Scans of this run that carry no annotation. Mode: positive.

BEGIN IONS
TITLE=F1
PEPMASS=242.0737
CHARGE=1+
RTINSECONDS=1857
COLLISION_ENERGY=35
80.9875 129
88.0527 102
116.1112 142
132.1665 125
149.0550 127
156.8421 210
167.2183 187
168.1504 180
169.0279 110
182.9051 161
200.1626 326
201.0520 999
203.8892 298
210.2379 229
214.0506 484
221.0856 388
224.1210 984
224.9689 249
END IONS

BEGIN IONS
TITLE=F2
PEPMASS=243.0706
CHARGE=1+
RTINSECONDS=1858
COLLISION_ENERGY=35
85.0243 191
88.0100 116
104.9837 98
141.0450 153
143.9638 102
152.9686 199
168.9731 222
173.0410 213
198.9288 130
200.8286 806
202.0281 442
211.9530 199
214.7661 305
221.2825 680
225.2048 999
227.2206 432
235.0781 402
236.7407 98
END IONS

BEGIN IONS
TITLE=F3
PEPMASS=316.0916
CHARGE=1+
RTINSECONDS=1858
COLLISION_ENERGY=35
176.9266 117
249.9918 247
250.9795 185
255.3029 276
256.1599 302
260.9258 883
270.0907 380
270.9679 116
272.0586 231
273.0870 999
275.1457 163
279.0302 120
287.9728 400
295.2638 257
297.3363 730
298.1926 756
300.2721 223
301.2293 124
END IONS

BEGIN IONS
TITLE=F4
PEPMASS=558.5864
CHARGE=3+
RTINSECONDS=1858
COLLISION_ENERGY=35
456.5065 109
461.8522 68
462.5676 731
465.8917 152
471.0880 108
471.7648 999
502.7745 26
503.4272 222
509.1634 55
509.7891 39
537.3460 44
543.2105 36
546.4376 116
547.1745 178
583.4077 51
680.2851 34
697.9778 35
707.0692 46
END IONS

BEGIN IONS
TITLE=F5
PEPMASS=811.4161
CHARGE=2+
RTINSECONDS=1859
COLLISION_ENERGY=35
666.0953 182
680.0793 858
681.0678 90
722.6779 227
736.2693 906
737.0346 999
738.0090 66
787.8649 159
788.7222 141
793.2311 106
801.6926 135
994.5268 70
1065.4640 110
1066.5049 75
1164.5505 257
1165.4723 182
1221.6547 96
1222.6212 76
END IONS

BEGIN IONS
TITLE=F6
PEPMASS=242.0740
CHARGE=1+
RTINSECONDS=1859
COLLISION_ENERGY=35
109.1096 66
128.1062 76
129.0576 129
140.9773 107
142.1470 104
157.0211 98
169.1778 104
172.0661 245
176.8898 98
185.0213 164
186.0958 308
200.9675 802
203.9413 455
206.0622 411
207.1965 140
210.2130 378
211.9917 106
224.2094 999
END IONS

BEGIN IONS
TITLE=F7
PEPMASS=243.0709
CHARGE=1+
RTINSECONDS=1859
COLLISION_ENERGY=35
102.0812 95
130.0817 133
144.8816 47
153.0612 139
159.1906 125
170.2160 41
173.0260 132
180.1851 48
187.1523 149
189.0072 52
202.1325 295
207.1299 169
211.2089 127
212.0113 85
222.2690 339
225.1344 999
225.9402 75
234.1723 263
END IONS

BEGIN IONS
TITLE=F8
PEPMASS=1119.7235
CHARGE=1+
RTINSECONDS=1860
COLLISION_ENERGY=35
635.6141 999
1009.1167 816
1072.8828 184
1084.3224 202
1096.5184 705
1099.5515 369
END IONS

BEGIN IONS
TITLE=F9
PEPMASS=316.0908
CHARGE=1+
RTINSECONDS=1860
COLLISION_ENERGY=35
187.0675 159
210.9235 205
222.0346 152
261.0157 976
270.1571 248
271.1448 129
272.0464 236
272.8920 393
275.1790 661
279.0779 215
286.2123 205
288.1654 248
295.9219 220
297.1124 980
298.1534 999
299.8811 380
301.2207 436
307.1652 381
END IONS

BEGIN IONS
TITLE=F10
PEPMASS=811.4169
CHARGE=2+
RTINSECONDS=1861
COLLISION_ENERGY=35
666.0874 130
680.0840 495
680.9671 104
722.3603 72
723.0723 87
727.6356 36
736.5875 999
737.5087 189
788.0729 162
789.0723 42
793.6140 83
801.7447 65
1065.4943 67
1066.5233 37
1164.5714 184
1165.6000 87
1221.5212 69
1222.5602 46
END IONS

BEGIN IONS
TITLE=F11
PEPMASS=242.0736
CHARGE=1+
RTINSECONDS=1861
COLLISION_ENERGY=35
121.1235 141
122.1492 74
127.0320 59
129.0649 65
157.1032 125
163.0834 129
167.1279 81
181.2012 70
185.2133 99
196.1735 92
199.2080 73
201.0007 999
203.9149 287
206.0895 124
210.1624 97
211.1863 83
233.7722 62
235.0704 60
END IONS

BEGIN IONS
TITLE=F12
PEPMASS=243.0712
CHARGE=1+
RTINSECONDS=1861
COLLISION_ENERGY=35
122.9312 96
131.0237 147
135.0124 109
169.0463 298
173.1607 282
180.1607 235
186.1783 109
197.0875 143
198.1844 208
200.8994 322
202.2061 289
213.0188 110
221.1184 206
225.1698 999
231.0835 225
234.2623 259
235.1803 705
235.8079 556
END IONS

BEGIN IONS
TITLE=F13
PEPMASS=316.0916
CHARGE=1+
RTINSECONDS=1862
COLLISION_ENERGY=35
176.1896 141
255.2071 152
261.0662 400
262.9420 159
270.3198 321
271.8346 391
273.0702 682
274.8460 999
279.1423 344
287.7592 675
290.0526 125
292.7370 140
294.8341 198
297.0864 537
298.0881 858
300.3023 232
301.2140 146
307.1674 663
END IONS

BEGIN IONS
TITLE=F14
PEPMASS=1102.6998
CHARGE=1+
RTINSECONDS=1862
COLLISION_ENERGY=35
339.1390 64
372.3171 57
485.2926 176
486.2766 195
487.2916 52
504.0646 80
607.3126 134
608.3196 95
647.2517 346
648.3469 252
665.2554 999
666.3175 949
892.4175 121
893.4952 96
971.3005 102
1044.3806 207
1083.6470 78
1084.6754 374
END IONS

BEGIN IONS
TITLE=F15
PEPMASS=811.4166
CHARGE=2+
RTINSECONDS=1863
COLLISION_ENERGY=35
665.8178 123
666.5247 129
680.0931 865
681.0905 223
722.6138 229
723.5715 60
736.3228 901
737.0272 999
788.1182 311
789.1063 59
793.5428 137
801.6617 143
1065.5366 124
1066.5305 63
1164.5800 295
1165.5411 127
1221.5901 126
1222.5449 69
END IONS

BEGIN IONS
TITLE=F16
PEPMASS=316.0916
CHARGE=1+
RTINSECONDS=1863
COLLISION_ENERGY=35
185.9385 283
205.2215 273
238.3017 248
247.2020 223
255.1887 192
261.0399 999
263.3179 193
270.0819 697
272.0970 256
273.0707 224
274.1971 206
275.1370 350
294.0135 188
294.9282 254
295.8220 212
298.0502 467
300.0895 609
306.3325 486
END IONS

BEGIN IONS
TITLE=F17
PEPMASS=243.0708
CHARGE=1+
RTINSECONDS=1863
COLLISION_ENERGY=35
131.1644 171
158.2043 199
169.1752 85
186.1703 111
187.2323 247
196.2180 137
197.2111 99
199.1651 260
199.8938 259
202.0198 499
205.2548 133
210.9958 211
212.8560 157
224.2209 176
225.1599 999
229.0957 94
235.2747 473
240.9528 82
END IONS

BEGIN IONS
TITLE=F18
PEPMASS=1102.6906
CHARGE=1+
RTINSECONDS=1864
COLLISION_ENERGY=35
485.2437 228
486.2701 173
487.1634 75
515.3097 46
599.4403 69
607.2548 77
633.4056 45
647.3391 171
648.3271 171
665.2507 658
666.3376 999
746.2672 55
892.3068 154
893.4425 100
971.4851 46
1044.4502 329
1083.9194 59
1084.7039 445
END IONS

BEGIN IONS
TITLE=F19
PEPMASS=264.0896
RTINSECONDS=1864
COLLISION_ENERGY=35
180.0120 13
180.9718 14
207.1966 11
218.0461 30
223.1236 10
235.9128 58
237.1242 10
245.2153 14
246.1954 45
249.0214 999
250.0774 14
251.0477 17
259.9584 18
END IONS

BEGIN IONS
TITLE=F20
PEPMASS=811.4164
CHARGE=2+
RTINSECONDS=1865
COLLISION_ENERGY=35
665.8994 59
666.6527 61
680.1156 488
681.0465 101
722.3596 53
723.0794 76
727.7061 76
736.6277 999
737.5610 174
788.2144 193
789.0542 53
793.1261 58
794.0448 48
801.7333 55
1065.5339 60
1066.6279 50
1164.5652 147
1165.5667 110
END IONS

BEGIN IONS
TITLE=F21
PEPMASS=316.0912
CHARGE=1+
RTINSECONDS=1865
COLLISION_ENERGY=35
218.0000 210
221.9073 266
256.0898 234
260.9560 595
269.9926 519
271.7271 335
273.2539 803
274.2892 503
275.2208 383
279.1491 194
285.1214 230
288.2413 999
297.2445 889
298.2130 768
299.1649 176
300.1540 674
301.0107 284
308.1640 526
END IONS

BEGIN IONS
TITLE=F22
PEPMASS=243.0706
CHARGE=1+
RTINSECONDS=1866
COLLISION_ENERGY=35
84.0300 58
120.9395 61
137.0422 47
145.1386 118
175.0661 73
186.2352 283
187.1675 142
195.2435 95
197.0507 159
198.9952 207
201.9464 338
211.2153 53
212.8571 199
219.9252 181
224.8465 575
231.1287 91
235.1658 999
235.9654 110
END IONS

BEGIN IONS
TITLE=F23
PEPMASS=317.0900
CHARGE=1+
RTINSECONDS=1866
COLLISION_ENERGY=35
150.9127 144
186.1342 149
237.1743 115
247.0462 117
256.9240 137
260.7543 322
262.2577 209
271.1821 999
272.8293 384
274.0948 147
275.8060 491
279.2516 464
285.1772 143
298.3225 702
299.2375 679
301.0660 197
305.3060 264
308.9333 183
END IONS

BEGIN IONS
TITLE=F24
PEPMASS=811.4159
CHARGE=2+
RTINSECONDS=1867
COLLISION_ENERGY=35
666.1360 109
679.8698 299
680.5496 248
681.4102 30
722.5815 112
727.8937 51
736.5906 999
737.4953 242
788.1189 168
788.9417 44
793.1984 85
794.0289 50
802.0240 33
1065.5322 72
1164.5039 163
1165.4907 98
1221.5227 78
1222.5979 44
END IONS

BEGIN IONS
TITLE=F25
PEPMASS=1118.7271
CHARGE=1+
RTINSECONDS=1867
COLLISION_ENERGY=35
879.5718 278
888.2968 188
1003.9421 307
1007.7600 283
1073.4069 999
1101.7598 248
END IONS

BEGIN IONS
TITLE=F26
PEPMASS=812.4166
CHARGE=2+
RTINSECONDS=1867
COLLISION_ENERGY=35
666.3149 74
667.1149 85
680.2557 212
681.0337 362
722.8256 49
723.4413 81
736.7139 241
737.4925 999
788.8112 164
789.5097 72
794.1589 88
802.7025 70
1066.4565 46
1067.4818 46
1164.5498 48
1165.5564 99
1166.5974 141
1223.5999 57
END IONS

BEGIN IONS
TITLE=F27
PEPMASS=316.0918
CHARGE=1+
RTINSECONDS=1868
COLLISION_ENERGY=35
114.0943 218
185.1758 175
193.0277 147
201.1783 180
213.0448 125
231.2328 141
250.9530 184
261.0225 999
269.9094 350
273.0684 428
274.1927 456
274.9216 301
288.2708 194
294.0652 128
298.2454 651
300.3055 240
301.2726 207
307.2707 425
END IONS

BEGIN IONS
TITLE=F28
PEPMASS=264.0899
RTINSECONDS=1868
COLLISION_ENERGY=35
217.7472 25
223.2694 13
236.0114 41
237.0741 20
246.2141 38
248.9465 999
249.8348 21
253.1160 10
259.9848 12
END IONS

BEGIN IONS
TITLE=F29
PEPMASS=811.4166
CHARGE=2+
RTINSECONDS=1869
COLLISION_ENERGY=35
665.8704 70
666.5748 76
680.1018 493
681.1428 96
722.4299 97
723.0673 51
736.5867 999
737.5402 217
787.9083 111
788.7396 124
793.0720 60
794.0743 51
801.6757 67
1065.4923 71
1164.5349 169
1165.5737 114
1221.6074 67
1222.5463 54
END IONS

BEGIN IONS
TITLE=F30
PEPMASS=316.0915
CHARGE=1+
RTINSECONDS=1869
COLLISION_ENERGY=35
157.1585 142
187.0899 110
231.9834 117
255.2258 143
261.1560 517
270.1776 351
272.0502 124
273.1167 310
286.1664 184
288.0357 766
293.7947 370
298.2568 999
299.3094 205
300.1826 417
301.2119 738
302.1408 174
309.2071 203
313.3762 263
END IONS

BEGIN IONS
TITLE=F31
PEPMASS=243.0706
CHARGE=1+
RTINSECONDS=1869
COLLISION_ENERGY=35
88.0742 135
133.0236 129
160.1083 201
187.1642 353
200.0687 264
200.9909 218
201.9954 502
211.1175 159
213.0332 182
214.1910 182
215.0766 321
219.9545 323
222.0656 891
222.9901 341
224.9538 999
226.8170 236
233.9185 471
238.1616 171
END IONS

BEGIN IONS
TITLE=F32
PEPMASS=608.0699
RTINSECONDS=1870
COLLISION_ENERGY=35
350.0758 33
353.0394 36
363.2414 111
364.2347 29
367.8833 37
395.2320 999
396.3379 258
427.1006 74
441.9496 252
561.1538 36
562.1022 20
575.4236 23
576.0627 54
577.2085 37
590.0185 323
591.4151 52
592.0739 95
593.2896 24
END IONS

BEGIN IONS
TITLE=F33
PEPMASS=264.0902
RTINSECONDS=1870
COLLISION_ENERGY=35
179.9953 22
190.0132 12
208.0467 18
218.0634 28
235.8403 51
246.2642 80
248.9981 999
249.9081 13
251.0466 31
260.0085 11
END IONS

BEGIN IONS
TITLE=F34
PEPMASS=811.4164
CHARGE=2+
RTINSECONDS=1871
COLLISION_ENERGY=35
666.0805 145
680.0785 455
681.0301 137
722.5992 141
727.6417 46
736.5818 999
737.4304 197
788.1360 196
789.0837 58
793.2682 68
794.1910 41
801.7256 46
1065.4656 60
1066.5010 46
1164.6196 174
1165.5856 89
1221.5645 64
1222.7292 47
END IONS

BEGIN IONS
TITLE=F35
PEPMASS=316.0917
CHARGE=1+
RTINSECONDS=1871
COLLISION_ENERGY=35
215.7726 107
222.0330 145
249.9542 148
260.2213 273
261.1322 700
269.9025 310
270.9754 103
271.8668 160
273.1120 242
273.9966 126
274.7954 201
287.2710 101
288.2401 456
295.0558 233
297.2753 570
298.2304 999
300.0494 248
308.2744 94
END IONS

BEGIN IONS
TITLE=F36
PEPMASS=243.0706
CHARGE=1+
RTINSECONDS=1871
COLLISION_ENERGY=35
143.0734 64
172.1345 167
183.0590 72
185.1387 88
187.1475 184
189.0148 80
199.9537 116
201.8182 384
205.2082 70
211.8193 73
215.1228 106
216.0709 102
220.9830 55
222.0700 259
222.8161 114
225.2091 999
228.0371 99
234.9869 933
END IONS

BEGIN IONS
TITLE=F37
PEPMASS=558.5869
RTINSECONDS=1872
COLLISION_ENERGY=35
433.7679 22
456.4395 144
462.3773 999
465.6839 157
471.1247 126
471.7679 953
489.0473 18
497.0204 18
497.8403 36
503.3851 246
509.5405 97
527.6540 18
537.6590 46
540.7668 19
543.7859 26
545.9224 19
546.7082 237
547.5173 89
END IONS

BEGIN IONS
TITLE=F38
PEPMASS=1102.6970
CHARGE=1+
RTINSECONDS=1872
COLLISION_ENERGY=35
339.2422 72
485.2773 194
486.2256 154
487.3289 54
504.2643 47
607.4789 55
608.3903 95
646.8525 50
647.5743 135
648.3785 301
665.2297 801
666.3431 999
892.3337 112
893.3820 107
971.3621 50
989.5088 47
1044.3994 279
1084.4469 516
END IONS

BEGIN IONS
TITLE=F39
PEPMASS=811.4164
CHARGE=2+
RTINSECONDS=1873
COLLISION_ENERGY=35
665.7725 55
666.5651 92
680.1357 474
681.0516 79
722.4322 45
723.0790 94
727.7974 45
736.6134 999
737.5156 253
788.2493 169
789.0894 45
793.1948 64
793.9703 45
801.6768 62
1065.4558 79
1164.5723 163
1165.6045 109
1221.5737 59
END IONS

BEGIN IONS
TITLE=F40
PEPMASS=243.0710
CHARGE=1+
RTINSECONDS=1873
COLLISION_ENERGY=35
84.9111 370
87.9488 143
115.9552 202
123.0203 217
142.0398 128
145.1349 181
153.0290 189
183.1627 402
197.2070 572
202.0889 547
207.1107 999
210.9082 185
212.0061 437
215.1448 521
221.1453 139
224.0636 587
225.0936 995
228.0276 251
END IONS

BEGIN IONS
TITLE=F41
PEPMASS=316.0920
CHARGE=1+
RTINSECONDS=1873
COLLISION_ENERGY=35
196.9458 232
244.1892 187
251.0950 515
255.2645 192
256.1685 205
258.2791 341
260.9945 994
270.3181 430
273.0401 999
274.2651 191
274.9380 934
288.0716 995
297.1673 605
298.0443 830
298.8517 581
300.0319 559
301.1144 578
306.8012 359
END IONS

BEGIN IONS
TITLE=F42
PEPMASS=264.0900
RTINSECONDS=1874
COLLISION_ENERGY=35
180.0900 19
181.0140 13
218.1637 37
221.1511 14
223.0286 15
235.2557 26
235.9587 36
236.9604 16
246.2384 102
247.0175 29
248.9780 999
250.9410 24
256.1706 10
260.1292 15
END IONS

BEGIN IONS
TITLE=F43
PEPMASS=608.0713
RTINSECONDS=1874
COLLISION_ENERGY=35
349.9247 28
353.1053 35
363.2280 85
367.8222 40
395.2111 999
396.2635 230
427.0046 73
441.3231 36
442.0532 228
516.0594 27
561.0046 43
575.5137 42
576.2681 36
577.1317 35
589.3532 20
589.9669 292
591.2637 25
591.9525 94
END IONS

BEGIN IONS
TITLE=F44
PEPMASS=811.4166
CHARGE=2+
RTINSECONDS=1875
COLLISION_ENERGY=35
666.0651 216
679.8165 437
680.5107 479
722.5822 188
723.5468 68
727.7988 103
736.2893 949
737.0196 999
788.0380 285
788.9186 82
793.4341 112
801.8276 88
994.4251 69
1065.4731 124
1164.5436 256
1165.5586 150
1221.5695 107
1222.6029 77
END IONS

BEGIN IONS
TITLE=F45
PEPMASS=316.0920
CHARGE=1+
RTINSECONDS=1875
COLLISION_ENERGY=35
172.2026 166
229.2197 101
250.8818 166
257.9129 135
260.9975 726
270.1459 259
272.9965 228
274.9417 373
278.9184 167
284.3561 123
285.2363 297
288.2168 316
289.1107 110
297.0430 487
298.2199 999
300.1407 210
308.1414 149
309.0075 115
END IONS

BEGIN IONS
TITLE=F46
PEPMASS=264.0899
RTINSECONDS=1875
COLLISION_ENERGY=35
179.9968 26
207.9924 20
209.1272 10
218.0264 28
222.9817 22
236.0061 48
245.2840 18
246.2240 69
249.0714 999
250.0005 25
251.1677 17
256.8519 12
END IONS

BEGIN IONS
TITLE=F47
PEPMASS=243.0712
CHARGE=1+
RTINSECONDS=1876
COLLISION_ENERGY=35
91.1242 66
119.0511 76
124.9014 68
158.1814 142
173.0968 116
187.1582 138
188.1976 101
199.1437 133
201.9944 362
206.9375 93
211.0589 93
214.1736 89
215.2199 124
225.0925 999
226.2834 136
227.1660 161
232.8774 119
236.0588 137
END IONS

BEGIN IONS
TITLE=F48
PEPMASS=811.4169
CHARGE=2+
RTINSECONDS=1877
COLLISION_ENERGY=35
666.0574 148
680.0913 443
680.9938 104
722.6531 114
736.5775 999
737.4737 201
788.0948 189
789.1298 35
793.5875 84
802.1075 43
994.4493 37
1065.4602 72
1066.4902 47
1164.5498 165
1165.5828 91
1166.5516 33
1221.5359 54
1222.5472 53
END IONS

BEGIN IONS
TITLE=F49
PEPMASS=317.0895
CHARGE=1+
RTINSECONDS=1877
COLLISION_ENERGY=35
131.0487 163
190.0846 194
224.8389 147
253.1368 237
255.3088 147
260.2191 220
261.1093 674
271.1692 499
273.1274 511
274.0392 347
275.7661 647
277.0420 287
281.1203 153
298.2291 223
299.1934 999
300.0776 153
301.1805 289
308.3546 472
END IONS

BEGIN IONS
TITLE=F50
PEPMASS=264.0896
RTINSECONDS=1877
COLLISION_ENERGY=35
151.8623 12
179.2287 10
180.0046 21
180.9197 23
217.9791 31
219.2446 16
235.1835 15
235.9764 49
236.9322 35
246.2908 47
249.0671 999
250.0016 22
251.1024 40
254.8141 13
259.9792 22
END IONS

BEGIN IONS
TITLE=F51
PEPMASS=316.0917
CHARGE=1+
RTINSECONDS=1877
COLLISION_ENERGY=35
214.0979 194
229.2270 173
261.0251 999
270.0646 555
273.0132 684
286.3538 216
287.8010 293
288.9784 203
289.9349 138
290.8077 118
294.7131 296
295.8714 160
297.3120 490
298.2933 567
299.2444 104
300.1649 165
301.2355 188
307.0511 273
END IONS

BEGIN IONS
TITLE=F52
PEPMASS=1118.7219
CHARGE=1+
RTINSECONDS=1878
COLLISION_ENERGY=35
741.7678 999
810.9155 464
990.1425 839
1005.6951 444
END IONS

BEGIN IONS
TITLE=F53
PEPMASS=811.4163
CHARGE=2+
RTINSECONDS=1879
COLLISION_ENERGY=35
666.0203 110
679.8093 261
680.5543 309
722.3830 67
723.0822 85
736.5681 999
737.4835 167
787.8219 74
788.5536 143
793.1966 57
801.6700 52
1065.4816 71
1066.4546 46
1164.5514 163
1165.5586 108
1166.5847 34
1221.5933 63
1222.5344 36
END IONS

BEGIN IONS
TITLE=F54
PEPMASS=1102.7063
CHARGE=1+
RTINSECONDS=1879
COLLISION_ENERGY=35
339.2056 48
391.3102 43
485.3465 131
486.2683 179
607.2523 86
608.3650 87
647.2435 165
648.2854 271
665.2635 716
666.2909 999
746.3961 43
892.4116 120
893.3199 63
971.5123 82
989.4841 79
1044.5465 209
1083.8894 87
1084.6301 341
END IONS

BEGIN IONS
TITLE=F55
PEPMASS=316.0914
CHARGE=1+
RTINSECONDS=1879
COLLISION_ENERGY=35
120.9322 113
172.2023 113
243.3063 142
246.1914 80
260.9921 999
270.1934 169
271.9017 280
274.8522 487
275.8947 101
287.1302 182
288.1652 80
293.0635 106
293.6867 135
295.8755 91
297.3260 456
298.2841 635
299.3217 101
307.0264 426
END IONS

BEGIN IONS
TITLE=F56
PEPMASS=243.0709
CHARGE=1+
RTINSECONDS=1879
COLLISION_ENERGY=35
77.1097 72
97.0204 71
130.1579 111
159.1729 154
179.1930 73
183.1910 126
187.2242 218
199.9822 189
202.1527 136
205.1903 84
211.0997 98
214.9618 84
216.0170 234
217.8672 76
222.2746 999
225.2046 924
226.1713 154
234.9515 479
END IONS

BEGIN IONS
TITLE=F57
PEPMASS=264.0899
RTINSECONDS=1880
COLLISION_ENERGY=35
180.1901 17
208.0549 16
235.9205 27
236.9181 13
243.1569 10
246.2155 67
249.0718 999
250.0461 11
250.9513 12
255.1901 24
260.0905 16
END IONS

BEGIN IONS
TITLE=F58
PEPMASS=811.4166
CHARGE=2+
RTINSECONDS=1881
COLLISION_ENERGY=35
665.7986 66
666.4343 102
679.7963 281
680.4924 330
722.7224 186
736.5604 999
737.5174 229
787.8553 108
788.5856 129
793.0499 73
793.9130 61
801.7044 89
994.3838 53
1065.4093 69
1164.4979 179
1165.5264 103
1221.6329 76
1222.5781 60
END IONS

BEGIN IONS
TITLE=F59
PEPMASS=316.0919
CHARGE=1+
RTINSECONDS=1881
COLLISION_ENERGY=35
177.1268 228
183.9109 150
214.1779 139
220.0828 205
227.2062 156
249.7394 224
255.2098 253
261.0789 468
270.0665 551
272.2291 214
273.0370 540
275.0465 478
279.2043 284
288.1946 523
297.2545 286
298.1992 999
300.8177 542
307.7338 456
END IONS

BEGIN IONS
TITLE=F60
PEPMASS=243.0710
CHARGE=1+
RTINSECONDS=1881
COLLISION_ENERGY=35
76.9904 74
108.9001 72
143.0088 94
149.0846 202
157.2052 116
159.1182 60
173.0258 59
178.1183 66
185.0755 54
194.0753 102
197.0028 180
199.1455 115
202.0986 485
211.8408 220
216.1015 135
225.0336 999
235.1874 988
235.9357 55
END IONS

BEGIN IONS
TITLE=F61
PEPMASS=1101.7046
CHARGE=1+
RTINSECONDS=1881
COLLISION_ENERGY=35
339.2510 105
485.2774 181
486.2029 190
487.4227 55
504.4030 50
514.3815 52
607.1881 71
608.2927 106
647.2989 211
648.2848 340
665.3342 828
666.3687 999
834.4559 70
891.3319 54
892.3385 118
893.4771 83
1044.4246 409
1084.6611 508
END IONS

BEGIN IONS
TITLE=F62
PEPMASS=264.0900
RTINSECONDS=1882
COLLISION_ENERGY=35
180.1735 24
181.1089 14
198.0628 17
207.8005 19
218.1313 45
220.0187 13
222.0380 13
234.0537 10
235.9941 42
236.9372 26
246.2895 85
247.1657 13
248.0761 15
249.1154 999
249.9281 13
251.0692 33
END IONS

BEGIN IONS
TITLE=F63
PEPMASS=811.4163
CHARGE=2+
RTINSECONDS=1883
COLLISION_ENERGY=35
666.0533 122
680.0691 476
681.0062 91
722.6569 127
728.1879 35
736.6060 999
737.5211 131
788.1070 178
789.0788 42
793.1565 78
801.6923 53
994.4637 43
1065.5226 63
1066.5593 43
1164.5331 151
1165.5326 87
1221.5996 70
1222.5656 42
END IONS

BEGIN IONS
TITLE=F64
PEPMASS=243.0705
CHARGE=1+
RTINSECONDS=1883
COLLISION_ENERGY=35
94.8827 158
129.0978 110
147.1286 82
155.1597 203
169.0486 340
198.9180 154
200.0361 189
201.2081 377
201.9373 368
205.2012 111
211.9245 118
214.1147 122
217.9066 137
220.9238 224
225.2153 999
228.0503 297
228.8713 173
234.8417 249
END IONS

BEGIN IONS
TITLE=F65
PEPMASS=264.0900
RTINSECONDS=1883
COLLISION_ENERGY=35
178.9971 15
180.1392 37
204.7832 12
217.9930 86
222.9580 35
233.0302 13
235.8557 69
236.8801 15
245.1598 12
246.1967 92
247.1066 19
248.9870 999
251.1918 26
254.2870 15
255.0356 15
259.8236 15
END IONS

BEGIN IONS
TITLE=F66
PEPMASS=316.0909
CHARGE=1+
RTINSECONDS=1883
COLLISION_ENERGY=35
204.1495 129
219.2549 119
247.1355 100
256.0939 163
261.0642 505
270.2394 166
271.8877 122
273.0941 652
274.2441 82
275.0352 337
278.8974 315
288.3584 91
297.1006 379
298.2655 999
300.3015 155
301.1949 302
307.1623 135
314.3437 78
END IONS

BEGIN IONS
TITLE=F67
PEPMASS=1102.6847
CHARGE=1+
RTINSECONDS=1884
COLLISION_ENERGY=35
339.1564 88
485.3152 212
486.3076 195
504.2151 70
647.3418 277
648.3522 271
665.2826 999
666.3016 877
891.2284 77
892.3633 134
893.4554 109
970.5392 73
971.5347 77
989.3674 75
1043.1954 74
1044.4969 177
1083.7388 149
1084.6891 405
END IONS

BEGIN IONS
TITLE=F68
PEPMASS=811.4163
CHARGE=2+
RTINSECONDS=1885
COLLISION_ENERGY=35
666.0599 85
680.0502 470
681.0469 95
722.3677 62
723.1467 93
736.5895 999
737.5090 194
788.0656 166
793.0927 63
794.0018 48
801.8376 82
994.5527 43
1065.5137 71
1066.5664 48
1164.5616 156
1165.5718 111
1221.4797 59
1222.4922 47
END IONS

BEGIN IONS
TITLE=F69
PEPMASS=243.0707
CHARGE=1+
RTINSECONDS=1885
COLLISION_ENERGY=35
101.9374 85
130.1512 79
134.9679 54
150.9255 72
158.1227 59
175.0496 70
176.9572 63
183.1290 61
186.0825 108
187.1140 320
199.1394 75
200.0537 116
202.1609 681
205.2356 63
214.1562 68
220.1082 122
225.1388 999
234.2713 276
END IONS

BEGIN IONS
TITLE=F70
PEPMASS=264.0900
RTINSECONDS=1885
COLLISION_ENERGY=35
180.1456 23
180.9914 17
208.2001 11
235.9058 76
236.8744 14
239.0269 10
246.2613 39
248.0449 26
249.0004 999
251.1402 28
259.9322 19
END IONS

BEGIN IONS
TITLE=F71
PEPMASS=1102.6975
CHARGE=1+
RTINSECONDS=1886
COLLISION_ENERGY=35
339.2809 56
391.3507 40
485.2793 191
486.2282 225
487.3679 42
607.3541 83
608.4113 94
633.4016 47
647.2707 231
648.3767 315
665.2889 842
666.3542 999
875.6882 41
892.4855 159
893.4484 67
971.5223 66
1044.4570 273
1084.6873 448
END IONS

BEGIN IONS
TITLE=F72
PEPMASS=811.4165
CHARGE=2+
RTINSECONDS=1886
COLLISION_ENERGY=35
665.9010 62
666.5345 66
680.0890 428
681.0582 66
722.6677 118
736.5778 999
737.4929 189
787.8342 101
788.5721 108
793.5481 89
801.7216 57
1065.4520 66
1066.5187 41
1164.5867 158
1165.5841 102
1166.6580 38
1221.5254 66
1222.4871 42
END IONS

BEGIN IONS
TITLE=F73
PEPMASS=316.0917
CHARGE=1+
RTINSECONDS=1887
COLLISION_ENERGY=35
161.0184 259
246.1133 738
251.1991 590
261.0198 882
270.3038 717
273.1521 924
275.0051 893
278.9338 300
287.0938 360
288.0506 423
288.8148 329
295.8800 332
297.3080 997
298.1426 999
300.0959 479
301.0237 307
303.8652 329
307.9253 587
END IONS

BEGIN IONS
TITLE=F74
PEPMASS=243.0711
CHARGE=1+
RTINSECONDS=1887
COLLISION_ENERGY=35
143.1677 48
151.1374 47
154.9305 48
159.1927 95
184.9885 104
197.1113 103
199.1461 55
200.0641 240
202.0417 283
211.0400 77
215.1972 108
225.1025 826
226.2643 77
227.1907 90
229.0484 87
235.1161 999
235.9074 83
239.1597 52
END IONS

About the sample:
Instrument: LTQ-FT (Thermo Fisher Scientific)
Sample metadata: a blank or control run
Study: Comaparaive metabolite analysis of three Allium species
